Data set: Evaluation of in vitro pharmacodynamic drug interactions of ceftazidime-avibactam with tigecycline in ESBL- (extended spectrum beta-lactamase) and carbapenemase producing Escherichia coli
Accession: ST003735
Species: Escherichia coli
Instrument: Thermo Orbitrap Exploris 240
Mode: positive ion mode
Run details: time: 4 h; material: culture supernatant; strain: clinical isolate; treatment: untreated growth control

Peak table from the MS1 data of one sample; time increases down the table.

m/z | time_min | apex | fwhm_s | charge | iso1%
167.0920 | 4.83 | 7.6e5 | 15 | - | -
335.1790 | 4.83 | 6.3e5 | 5 | - | -
588.2899 | 4.83 | 6.0e5 | 7 | - | -
335.1706 | 4.83 | 5.3e5 | 8 | - | -
252.1535 | 4.83 | 5.2e5 | 7 | - | -
516.3385 | 4.85 | 1.9e6 | 18 | - | -
214.0861 | 4.85 | 1.3e6 | 8 | - | -
634.3071 | 4.85 | 1.2e6 | 16 | - | -
468.2810 | 4.85 | 8.3e5 | 16 | - | -
269.0892 | 4.85 | 6.0e5 | 9 | - | -
102.0548 | 4.85 | 5.1e5 | 6 | - | -
270.1809 | 4.85 | 5.0e5 | 15 | - | -
132.0977 | 4.87 | 3.8e6 | 10 | - | -
263.1951 | 4.87 | 1.6e6 | 19 | - | -
158.0963 | 4.87 | 1.5e6 | 8 | - | -
132.1215 | 4.87 | 9.8e5 | 11 | - | -
612.3051 | 4.87 | 8.6e5 | 30 | - | -
229.1639 | 4.87 | 7.0e5 | 12 | - | -
263.1501 | 4.88 | 5.1e6 | 13 | - | -
247.1074 | 4.88 | 4.7e6 | 12 | - | -
610.3548 | 4.88 | 3.0e6 | 16 | 1 | 38
166.0915 | 4.88 | 1.8e6 | 13 | - | -
302.0978 | 4.88 | 8.1e5 | 12 | - | -
648.3108 | 4.88 | 7.4e5 | 14 | - | -
285.0633 | 4.88 | 5.5e5 | 10 | - | -
228.4166 | 4.90 | 1.6e6 | 32 | - | -
132.0802 | 4.90 | 8.9e5 | 34 | - | -
123.0843 | 4.90 | 5.9e5 | 12 | - | -
450.1529 | 4.90 | 5.1e5 | 17 | - | -
540.2900 | 4.91 | 7.2e5 | 7 | - | -
352.1629 | 4.91 | 6.4e5 | 15 | - | -
550.3227 | 4.93 | 5.1e6 | 15 | 1 | 33
408.2125 | 4.93 | 2.4e6 | 17 | 1 | 28
256.1694 | 4.93 | 2.1e6 | 6 | - | -
86.0944 | 4.93 | 1.8e6 | 4 | - | -
310.1734 | 4.93 | 1.2e6 | 13 | - | -
517.3420 | 4.93 | 6.1e5 | 22 | - | -
503.2705 | 4.94 | 2.8e6 | 15 | - | -
371.2650 | 4.94 | 1.1e6 | 10 | - | -
642.3488 | 4.94 | 8.2e5 | 9 | - | -
257.1738 | 4.96 | 4.4e6 | 7 | 1 | 10
288.1914 | 4.96 | 4.3e6 | 16 | 1 | 16
326.1473 | 4.96 | 2.8e6 | 14 | - | -
132.1067 | 4.96 | 2.3e6 | 13 | - | -
291.1336 | 4.96 | 1.7e6 | 10 | - | -
132.1100 | 4.96 | 8.7e5 | 5 | - | -
143.1177 | 4.96 | 8.0e5 | 13 | - | -
64.0445 | 4.96 | 6.7e5 | 6 | - | -
554.3173 | 4.96 | 5.0e5 | 19 | - | -
72.0806 | 4.97 | 1.8e6 | 6 | - | -
197.1282 | 4.97 | 1.8e6 | 10 | - | -
86.0852 | 4.97 | 1.4e6 | 15 | - | -
171.1126 | 4.97 | 1.0e6 | 14 | - | -
373.2552 | 4.97 | 8.6e5 | 6 | - | -
608.3644 | 4.97 | 6.5e5 | 10 | - | -
388.1973 | 4.97 | 5.7e5 | 8 | - | -
169.1334 | 4.97 | 5.2e5 | 9 | - | -
133.0987 | 4.99 | 2.8e6 | 17 | - | -
598.3229 | 4.99 | 1.3e6 | 11 | 1 | 47
626.3972 | 4.99 | 1.3e6 | 7 | - | -
86.1071 | 4.99 | 1.1e6 | 13 | - | -
145.1334 | 4.99 | 8.5e5 | 12 | - | -
504.2740 | 4.99 | 8.0e5 | 13 | - | -
321.1112 | 4.99 | 7.2e5 | 9 | - | -
158.1173 | 4.99 | 7.0e5 | 51 | - | -
388.1300 | 4.99 | 6.5e5 | 12 | - | -
186.1123 | 4.99 | 6.3e5 | 12 | - | -
275.2074 | 4.99 | 5.4e5 | 7 | - | -
492.2122 | 5.01 | 2.2e6 | 9 | 1 | 37
336.1915 | 5.01 | 2.2e6 | 9 | 1 | 28
319.1158 | 5.01 | 1.3e6 | 9 | - | -
256.1654 | 5.01 | 1.3e6 | 17 | - | -
440.2133 | 5.01 | 1.0e6 | 10 | - | -
447.2022 | 5.01 | 8.2e5 | 7 | - | -
727.3547 | 5.01 | 7.4e5 | 7 | - | -
636.3594 | 5.01 | 5.3e5 | 19 | - | -
70.0650 | 5.02 | 4.6e6 | 17 | - | -
380.2176 | 5.02 | 3.3e6 | 9 | 1 | 28
132.0816 | 5.02 | 2.3e6 | 12 | - | -
132.1227 | 5.02 | 2.3e6 | 8 | - | -
86.0856 | 5.02 | 1.1e6 | 12 | - | -
599.3753 | 5.02 | 8.9e5 | 11 | - | -
557.2963 | 5.02 | 7.5e5 | 10 | - | -
234.0269 | 5.02 | 6.5e5 | 10 | - | -
418.1735 | 5.02 | 6.3e5 | 8 | - | -
328.2226 | 5.02 | 5.5e5 | 8 | - | -
132.0985 | 5.04 | 6.4e6 | 14 | - | -
334.1757 | 5.04 | 2.2e6 | 26 | 1 | 23
87.0933 | 5.04 | 1.5e6 | 14 | - | -
254.1482 | 5.04 | 1.2e6 | 11 | - | -
374.1472 | 5.04 | 1.1e6 | 8 | - | -
367.1053 | 5.04 | 7.5e5 | 8 | - | -
414.2344 | 5.04 | 7.3e5 | 21 | - | -
293.1605 | 5.04 | 7.3e5 | 16 | - | -
563.3542 | 5.04 | 5.3e5 | 9 | - | -
195.1126 | 5.05 | 2.7e6 | 11 | 1 | 14
591.2804 | 5.05 | 1.2e6 | 9 | 1 | 44
255.1582 | 5.07 | 5.7e6 | 10 | 1 | 11
132.0807 | 5.07 | 2.5e6 | 8 | - | -
633.3593 | 5.07 | 2.5e6 | 13 | 1 | 38
132.1076 | 5.07 | 1.3e6 | 7 | - | -
133.1078 | 5.07 | 1.3e6 | 4 | - | -
160.1079 | 5.07 | 1.2e6 | 8 | - | -
725.3386 | 5.07 | 1.0e6 | 8 | 1 | 47
63.5407 | 5.07 | 8.4e5 | 10 | - | -
132.1098 | 5.07 | 6.9e5 | 10 | - | -
624.3818 | 5.08 | 2.1e6 | 8 | 1 | 50
409.1843 | 5.08 | 2.0e6 | 20 | 1 | 19
230.1861 | 5.08 | 1.3e6 | 7 | - | -
393.2106 | 5.08 | 1.0e6 | 18 | - | -
69.0697 | 5.08 | 9.8e5 | 9 | - | -
664.4131 | 5.08 | 6.2e5 | 7 | - | -
254.1539 | 5.10 | 1.6e6 | 12 | - | -
582.2946 | 5.10 | 1.0e6 | 12 | - | -
330.2019 | 5.11 | 7.3e5 | 16 | - | -
372.1763 | 5.13 | 1.5e6 | 26 | - | -
281.0985 | 5.13 | 6.4e5 | 12 | - | -
390.1691 | 5.14 | 1.4e6 | 11 | 1 | 22
397.2554 | 5.14 | 1.1e6 | 11 | 1 | 22
200.1643 | 5.14 | 5.2e5 | 25 | - | -
302.2071 | 5.16 | 1.5e6 | 15 | 1 | 19
69.0697 | 5.16 | 1.4e6 | 5 | - | -
458.2281 | 5.16 | 9.8e5 | 7 | 1 | 37
74.0599 | 5.16 | 7.2e5 | 18 | - | -
322.1757 | 5.16 | 6.5e5 | 17 | - | -
371.2398 | 5.17 | 2.9e6 | 11 | 1 | 18
428.2499 | 5.17 | 1.4e6 | 13 | - | -
321.1555 | 5.17 | 8.4e5 | 20 | - | -
440.2499 | 5.19 | 1.1e6 | 18 | 1 | 25
117.1021 | 5.21 | 7.3e5 | 11 | - | -
69.0697 | 5.22 | 2.1e6 | 4 | - | -
646.3911 | 5.22 | 1.5e6 | 7 | 1 | 40
579.2984 | 5.22 | 8.3e5 | 6 | 1 | 26
625.3368 | 5.22 | 7.7e5 | 8 | 1 | 41
243.1160 | 5.22 | 5.5e5 | 8 | - | -
129.1021 | 5.24 | 6.2e6 | 6 | - | -
240.1453 | 5.24 | 2.7e6 | 6 | 1 | 13
120.0653 | 5.24 | 1.4e6 | 128 | - | -
686.4222 | 5.25 | 3.1e6 | 7 | 1 | 36
342.1454 | 5.25 | 2.3e6 | 8 | 1 | 16
259.1439 | 5.25 | 1.9e6 | 7 | - | -
277.1676 | 5.25 | 1.1e6 | 9 | - | -
181.0969 | 5.25 | 1.0e6 | 14 | - | -
649.3909 | 5.25 | 9.8e5 | 7 | 1 | 42
635.3753 | 5.25 | 8.7e5 | 7 | - | -
708.4278 | 5.25 | 8.2e5 | 16 | 1 | 42
358.1193 | 5.27 | 4.1e6 | 8 | 1 | 18
593.3647 | 5.27 | 3.8e6 | 8 | 1 | 33
217.1367 | 5.27 | 2.7e6 | 8 | 1 | 10
449.2155 | 5.27 | 2.2e6 | 19 | 1 | 27
245.1316 | 5.27 | 2.0e6 | 8 | 1 | 16
548.3105 | 5.27 | 1.5e6 | 9 | 1 | 28
433.2416 | 5.27 | 9.1e5 | 20 | - | -
639.3193 | 5.27 | 8.1e5 | 7 | 1 | 38
545.3107 | 5.27 | 7.0e5 | 8 | 1 | 37
481.2650 | 5.28 | 3.8e6 | 9 | 1 | 32
525.3024 | 5.28 | 2.1e6 | 19 | 1 | 24
84.0806 | 5.28 | 1.3e6 | 7 | - | -
256.0966 | 5.28 | 1.2e6 | 10 | 1 | 24
664.4012 | 5.28 | 6.4e5 | 15 | 1 | 37
547.3265 | 5.30 | 1.6e6 | 9 | 1 | 27
534.2948 | 5.30 | 1.5e6 | 7 | 1 | 30
637.3577 | 5.30 | 8.4e5 | 9 | 1 | 40
519.2209 | 5.30 | 5.4e5 | 7 | - | -
144.1017 | 5.31 | 2.1e6 | 12 | 1 | 11
366.2020 | 5.31 | 1.1e6 | 12 | 1 | 36
458.2062 | 5.31 | 5.7e5 | 14 | - | -
227.1389 | 5.33 | 1.7e6 | 25 | - | -
497.2712 | 5.33 | 7.7e5 | 15 | - | -
316.1863 | 5.33 | 7.1e5 | 26 | - | -
562.2895 | 5.33 | 6.6e5 | 13 | - | -
588.3596 | 5.33 | 6.0e5 | 13 | 1 | 36
513.2814 | 5.33 | 5.9e5 | 8 | 1 | 43
639.4069 | 5.33 | 5.2e5 | 14 | - | -
382.2445 | 5.35 | 3.5e6 | 17 | 1 | 19
300.1914 | 5.35 | 1.3e6 | 15 | - | -
293.1128 | 5.35 | 1.1e6 | 8 | - | -
72.0806 | 5.36 | 4.8e6 | 24 | - | -
70.0650 | 5.36 | 3.9e6 | 16 | - | -
159.1126 | 5.36 | 3.4e6 | 6 | - | -
424.2074 | 5.36 | 1.5e6 | 7 | 1 | 33
69.0697 | 5.38 | 6.0e6 | 7 | - | -
213.1232 | 5.38 | 3.2e6 | 18 | 1 | 12
115.0864 | 5.38 | 2.2e6 | 11 | - | -
132.0653 | 5.38 | 1.3e6 | 44 | - | -
625.3909 | 5.38 | 9.7e5 | 11 | 1 | 33
132.0960 | 5.38 | 7.1e5 | 13 | - | -
356.2175 | 5.38 | 6.8e5 | 11 | - | -
430.2738 | 5.38 | 5.3e5 | 26 | - | -
534.3492 | 5.39 | 3.3e6 | 8 | 1 | 35
601.3909 | 5.39 | 1.3e6 | 9 | 1 | 28
295.1757 | 5.39 | 1.2e6 | 28 | - | -
412.1840 | 5.39 | 9.8e5 | 15 | - | -
610.3073 | 5.39 | 7.3e5 | 7 | 1 | 32
638.4225 | 5.41 | 3.1e6 | 9 | 1 | 38
197.1283 | 5.41 | 1.2e6 | 20 | - | -
132.1230 | 5.41 | 1.1e6 | 6 | - | -
547.3530 | 5.41 | 9.0e5 | 13 | - | -
228.1775 | 5.41 | 7.4e5 | 6 | - | -
618.3235 | 5.41 | 5.2e5 | 11 | - | -
229.1675 | 5.42 | 1.2e6 | 10 | - | -
257.1605 | 5.42 | 1.2e6 | 7 | - | -
577.3368 | 5.42 | 8.4e5 | 9 | - | -
215.1356 | 5.42 | 8.1e5 | 6 | - | -
587.3755 | 5.42 | 6.5e5 | 12 | - | -
559.3806 | 5.42 | 5.9e5 | 7 | - | -
603.3705 | 5.42 | 5.9e5 | 12 | - | -
80.0493 | 5.42 | 5.3e5 | 11 | - | -
211.1439 | 5.44 | 5.7e6 | 9 | 1 | 14
178.0861 | 5.44 | 3.0e6 | 15 | - | -
437.2366 | 5.44 | 1.6e6 | 12 | 1 | 18
667.3685 | 5.44 | 5.8e5 | 9 | - | -
169.1333 | 5.44 | 5.8e5 | 16 | - | -
479.2971 | 5.45 | 5.9e6 | 17 | 1 | 24
92.1101 | 5.45 | 4.5e6 | 14 | - | -
546.3490 | 5.45 | 3.1e6 | 13 | - | -
673.3521 | 5.45 | 2.7e6 | 7 | 1 | 36
209.1031 | 5.45 | 2.6e6 | 21 | 1 | 18
629.3858 | 5.45 | 1.6e6 | 8 | 1 | 53
691.4223 | 5.45 | 1.1e6 | 10 | 1 | 33
642.4172 | 5.45 | 6.6e5 | 6 | - | -
691.3162 | 5.45 | 5.9e5 | 8 | - | -
649.4121 | 5.45 | 5.3e5 | 5 | - | -
657.3783 | 5.47 | 5.1e6 | 6 | 1 | 36
453.2104 | 5.47 | 2.5e6 | 9 | 1 | 19
173.1283 | 5.47 | 2.3e6 | 16 | - | -
182.0922 | 5.47 | 1.7e6 | 8 | - | -
133.0987 | 5.47 | 1.4e6 | 6 | - | -
566.3208 | 5.47 | 1.2e6 | 8 | 1 | 39
319.1991 | 5.47 | 1.0e6 | 8 | - | -
350.1473 | 5.47 | 9.3e5 | 9 | 1 | 21
695.3962 | 5.47 | 6.5e5 | 4 | - | -
297.1554 | 5.47 | 6.3e5 | 12 | - | -
164.0704 | 5.49 | 4.2e6 | 14 | 1 | 12
116.0817 | 5.49 | 1.9e6 | 5 | - | -
384.1585 | 5.49 | 1.8e6 | 9 | 1 | 20
612.3587 | 5.49 | 9.5e5 | 9 | 1 | 52
226.1464 | 5.49 | 7.1e5 | 15 | - | -
288.1914 | 5.49 | 6.8e5 | 14 | - | -
677.4065 | 5.50 | 1.2e6 | 7 | 1 | 44
228.4181 | 5.50 | 6.7e5 | 9 | - | -
457.2632 | 5.50 | 6.3e5 | 8 | - | -
530.3288 | 5.50 | 5.3e5 | 5 | - | -
429.2703 | 5.52 | 2.3e6 | 19 | - | -
156.0420 | 5.52 | 1.5e6 | 28 | - | -
634.3433 | 5.52 | 1.3e6 | 10 | 1 | 41
537.3386 | 5.52 | 6.0e5 | 7 | - | -
360.2125 | 5.53 | 5.1e6 | 11 | 1 | 17
233.1605 | 5.53 | 4.0e6 | 7 | 1 | 10
132.1051 | 5.53 | 2.9e6 | 5 | - | -
640.4017 | 5.53 | 9.1e5 | 11 | 1 | 49
574.3435 | 5.53 | 6.1e5 | 8 | 1 | 35
221.0918 | 5.55 | 1.4e6 | 10 | - | -
226.1487 | 5.55 | 1.1e6 | 8 | - | -
585.3596 | 5.55 | 6.6e5 | 7 | - | -
394.1969 | 5.56 | 1.6e6 | 8 | 1 | 20
209.1283 | 5.58 | 5.7e6 | 11 | 1 | 11
227.1519 | 5.58 | 1.5e6 | 9 | - | -
322.1758 | 5.58 | 7.9e5 | 7 | 1 | 15
330.2020 | 5.58 | 5.6e5 | 16 | - | -
343.2336 | 5.59 | 1.1e6 | 11 | 1 | 21
588.3015 | 5.59 | 1.0e6 | 9 | 1 | 39
159.0762 | 5.59 | 7.9e5 | 6 | - | -
603.3489 | 5.59 | 5.8e5 | 14 | 1 | 34
212.1392 | 5.61 | 1.6e6 | 9 | 1 | 13
575.3213 | 5.61 | 1.1e6 | 12 | - | -
669.3592 | 5.61 | 9.6e5 | 6 | 1 | 46
444.2124 | 5.62 | 5.1e6 | 8 | 1 | 26
589.3220 | 5.64 | 7.9e5 | 6 | 1 | 40
596.3391 | 5.65 | 2.0e6 | 11 | 1 | 35
182.0810 | 5.65 | 1.1e6 | 9 | - | -
344.1924 | 5.65 | 8.6e5 | 7 | - | -
118.0888 | 5.67 | 1.4e6 | 14 | - | -
521.2597 | 5.67 | 6.9e5 | 8 | 1 | 29
644.3312 | 5.67 | 6.7e5 | 6 | 1 | 30
118.0830 | 5.68 | 1.3e6 | 5 | - | -
408.2124 | 5.68 | 9.5e5 | 7 | - | -
488.3183 | 5.72 | 2.5e6 | 8 | 1 | 25
452.2498 | 5.73 | 2.7e6 | 8 | 1 | 26
227.1023 | 5.75 | 4.8e6 | 14 | 1 | 12
378.2019 | 5.75 | 2.9e6 | 29 | 1 | 26
216.1358 | 5.75 | 1.7e6 | 7 | - | -
358.1604 | 5.75 | 1.2e6 | 12 | 1 | 25
255.1582 | 5.75 | 8.3e5 | 8 | - | -
454.2656 | 5.75 | 7.2e5 | 10 | 1 | 37
119.0830 | 5.76 | 6.8e5 | 16 | - | -
377.1848 | 5.78 | 1.9e6 | 8 | 1 | 15
118.0691 | 5.78 | 5.6e5 | 7 | - | -
118.1037 | 5.78 | 5.5e5 | 7 | - | -
591.3166 | 5.79 | 5.4e5 | 5 | 1 | 49
205.0970 | 5.81 | 4.9e6 | 8 | 1 | 16
314.2182 | 5.81 | 4.3e6 | 8 | 1 | 20
329.1492 | 5.81 | 1.2e6 | 12 | - | -
140.0680 | 5.81 | 5.5e5 | 30 | - | -
546.3489 | 5.82 | 4.0e6 | 15 | 1 | 29
431.2971 | 5.82 | 3.4e6 | 8 | 1 | 20
237.1234 | 5.82 | 2.0e6 | 10 | 1 | 13
215.0946 | 5.82 | 1.8e6 | 4 | 1 | 15
370.1733 | 5.82 | 7.2e5 | 16 | - | -
70.0637 | 5.84 | 4.1e6 | 7 | - | -
340.1838 | 5.84 | 1.6e6 | 7 | - | -
577.2970 | 5.84 | 1.5e6 | 10 | 1 | 33
592.3329 | 5.84 | 9.2e5 | 9 | 1 | 48
354.1994 | 5.84 | 6.8e5 | 14 | - | -
442.2374 | 5.84 | 5.4e5 | 6 | - | -
216.1357 | 5.85 | 6.6e6 | 9 | 1 | 10
356.1578 | 5.85 | 2.1e6 | 7 | 1 | 21
169.1333 | 5.85 | 1.5e6 | 8 | - | -
228.4164 | 5.85 | 8.4e5 | 16 | - | -
320.1634 | 5.85 | 6.4e5 | 8 | - | -
374.2281 | 5.88 | 4.6e6 | 7 | 1 | 18
215.1475 | 5.88 | 2.9e6 | 8 | - | -
215.0961 | 5.88 | 2.5e6 | 6 | 1 | 11
588.3591 | 5.88 | 1.8e6 | 7 | 1 | 29
215.1259 | 5.88 | 1.6e6 | 7 | - | -
603.3700 | 5.88 | 1.4e6 | 7 | 1 | 36
215.1533 | 5.88 | 1.3e6 | 8 | - | -
447.2233 | 5.88 | 1.2e6 | 7 | 1 | 22
253.0945 | 5.88 | 7.6e5 | 5 | - | -
228.4182 | 5.88 | 7.4e5 | 22 | - | -
390.2342 | 5.88 | 7.0e5 | 5 | - | -
133.0315 | 5.90 | 4.6e6 | 5 | - | -
141.0656 | 5.90 | 2.7e6 | 7 | - | -
76.0755 | 5.90 | 2.7e6 | 4 | - | -
441.2338 | 5.90 | 1.9e6 | 16 | - | -
288.1913 | 5.90 | 1.4e6 | 8 | - | -
502.3230 | 5.90 | 1.1e6 | 7 | 1 | 38
512.2707 | 5.90 | 7.0e5 | 7 | - | -
403.2545 | 5.90 | 5.4e5 | 10 | - | -
412.1837 | 5.90 | 5.0e5 | 7 | - | -
611.3749 | 5.92 | 1.2e6 | 11 | - | -
215.0973 | 5.92 | 9.2e5 | 7 | - | -
435.1999 | 5.92 | 5.8e5 | 11 | - | -
500.3072 | 5.93 | 2.3e6 | 7 | 1 | 27
182.0810 | 5.93 | 1.3e6 | 12 | - | -
566.3159 | 5.93 | 1.2e6 | 8 | 1 | 36
136.0755 | 5.93 | 1.2e6 | 6 | - | -
352.1864 | 5.93 | 8.8e5 | 7 | - | -
574.3436 | 5.95 | 1.4e6 | 12 | 1 | 35
273.1554 | 5.95 | 9.4e5 | 13 | - | -
213.1596 | 5.95 | 7.2e5 | 8 | - | -
312.1316 | 5.95 | 6.6e5 | 6 | - | -
427.2546 | 5.95 | 6.3e5 | 9 | - | -
151.0614 | 5.96 | 4.6e6 | 5 | - | -
488.3072 | 5.96 | 3.4e6 | 7 | 1 | 26
76.0755 | 5.96 | 3.3e6 | 7 | - | -
274.1759 | 5.96 | 3.0e6 | 7 | 1 | 11
495.2806 | 5.96 | 1.9e6 | 6 | 1 | 29
302.1495 | 5.96 | 1.4e6 | 7 | 1 | 21
144.1017 | 5.96 | 1.4e6 | 8 | - | -
61.0105 | 5.96 | 9.3e5 | 5 | - | -
617.3854 | 5.96 | 8.8e5 | 7 | 1 | 32
559.3439 | 5.96 | 8.0e5 | 7 | - | -
217.0969 | 5.96 | 7.5e5 | 8 | - | -
395.1686 | 5.96 | 5.6e5 | 10 | - | -
131.1177 | 5.98 | 3.0e6 | 9 | 1 | 8
397.2441 | 5.98 | 2.4e6 | 14 | 1 | 22
630.3156 | 5.98 | 1.1e6 | 7 | - | -
357.2128 | 5.99 | 4.3e6 | 8 | 1 | 18
472.2844 | 5.99 | 1.4e6 | 21 | 1 | 17
344.1449 | 5.99 | 8.5e5 | 7 | - | -
114.0912 | 5.99 | 7.0e5 | 10 | - | -
543.3128 | 6.01 | 1.4e6 | 8 | 1 | 28
248.1104 | 6.01 | 1.3e6 | 7 | - | -
681.3841 | 6.01 | 9.2e5 | 7 | 1 | 45
247.1002 | 6.01 | 7.1e5 | 8 | - | -
578.3207 | 6.02 | 3.0e6 | 7 | 1 | 24
471.2920 | 6.02 | 1.7e6 | 7 | 1 | 35
358.1605 | 6.02 | 1.4e6 | 8 | 1 | 17
603.3159 | 6.02 | 9.3e5 | 5 | - | -
355.1607 | 6.02 | 8.8e5 | 8 | - | -
706.3785 | 6.02 | 7.6e5 | 6 | - | -
376.1526 | 6.02 | 7.1e5 | 8 | - | -
379.1949 | 6.02 | 5.1e5 | 7 | - | -
173.1282 | 6.04 | 5.9e6 | 8 | 1 | 9
372.1559 | 6.04 | 5.8e6 | 9 | 1 | 21
248.1076 | 6.04 | 1.4e6 | 6 | - | -
150.0536 | 6.04 | 1.3e6 | 7 | - | -
643.3472 | 6.04 | 1.0e6 | 7 | 1 | 44
737.2960 | 6.04 | 8.9e5 | 7 | 1 | 38
61.7781 | 6.04 | 6.3e5 | 6 | - | -
66.2534 | 6.04 | 6.0e5 | 6 | - | -
606.3157 | 6.04 | 5.9e5 | 7 | - | -
601.2643 | 6.04 | 5.4e5 | 6 | - | -
721.3221 | 6.06 | 3.2e6 | 7 | 1 | 31
511.2867 | 6.06 | 2.7e6 | 11 | 1 | 29
74.0599 | 6.06 | 7.5e5 | 23 | - | -
727.3682 | 6.06 | 6.2e5 | 6 | - | -
552.2511 | 6.07 | 6.3e6 | 6 | 1 | 25
471.2807 | 6.07 | 5.2e6 | 20 | - | -
655.3140 | 6.07 | 3.0e6 | 6 | 1 | 38
150.0542 | 6.07 | 1.8e6 | 6 | - | -
628.2997 | 6.07 | 8.1e5 | 8 | 1 | 41
150.0327 | 6.07 | 6.6e5 | 12 | - | -
353.1733 | 6.07 | 6.3e5 | 8 | - | -
401.1846 | 6.07 | 6.2e5 | 8 | - | -
693.2698 | 6.07 | 5.7e5 | 7 | - | -
247.0572 | 6.07 | 5.4e5 | 7 | - | -
520.2792 | 6.09 | 4.9e6 | 10 | 1 | 23
532.2792 | 6.09 | 1.9e6 | 7 | 1 | 27
